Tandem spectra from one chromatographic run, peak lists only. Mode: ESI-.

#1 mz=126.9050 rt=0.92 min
63.065 0.069
88.941 0.080
126.905 1.000

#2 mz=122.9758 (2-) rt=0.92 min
79.957 0.662
88.428 0.122
92.349 0.131
94.981 0.223
102.285 0.122
106.598 0.118
112.832 0.139
122.976 1.000
125.881 0.131
126.029 0.143

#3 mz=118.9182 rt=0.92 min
98.137 0.070
118.918 1.000

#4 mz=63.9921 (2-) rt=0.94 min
63.962 0.024
63.992 1.000

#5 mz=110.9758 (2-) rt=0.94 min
79.957 0.086
80.965 0.024
90.671 0.012
91.633 0.021
95.952 0.017
97.745 0.012
102.502 0.013
110.976 1.000
117.869 0.012
127.111 0.014

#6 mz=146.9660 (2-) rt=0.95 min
61.988 1.000

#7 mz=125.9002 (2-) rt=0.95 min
60.638 0.013
64.892 0.014
71.550 0.015
74.592 0.015
82.350 0.015
85.644 0.014
90.338 0.013
109.414 0.015
115.274 0.014
125.900 1.000

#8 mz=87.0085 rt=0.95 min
50.826 0.515
56.853 0.494
61.848 0.516
72.137 0.517
74.181 0.539
75.462 0.619
87.009 1.000

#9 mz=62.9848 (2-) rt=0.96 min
62.985 1.000
62.992 0.320

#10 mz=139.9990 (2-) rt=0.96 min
68.998 0.221
72.178 0.087
91.096 0.087
91.233 0.082
92.876 0.089
93.670 0.088
97.049 0.092
118.949 0.118
127.318 0.097
139.999 1.000

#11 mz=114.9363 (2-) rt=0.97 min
97.931 0.009
114.936 1.000

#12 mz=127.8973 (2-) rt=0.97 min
50.126 0.040
57.628 0.040
58.071 0.038
60.192 0.039
93.406 0.046
125.657 0.044
127.897 1.000

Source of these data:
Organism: Mus musculus
Mass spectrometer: Thermo Exactive Plus Orbitrap
Treatment: cystine starvation
Genotype: wild type
Material: bone marrow-derived macrophages
Time: 9 h
Method: HILIC, negative mode
Sample: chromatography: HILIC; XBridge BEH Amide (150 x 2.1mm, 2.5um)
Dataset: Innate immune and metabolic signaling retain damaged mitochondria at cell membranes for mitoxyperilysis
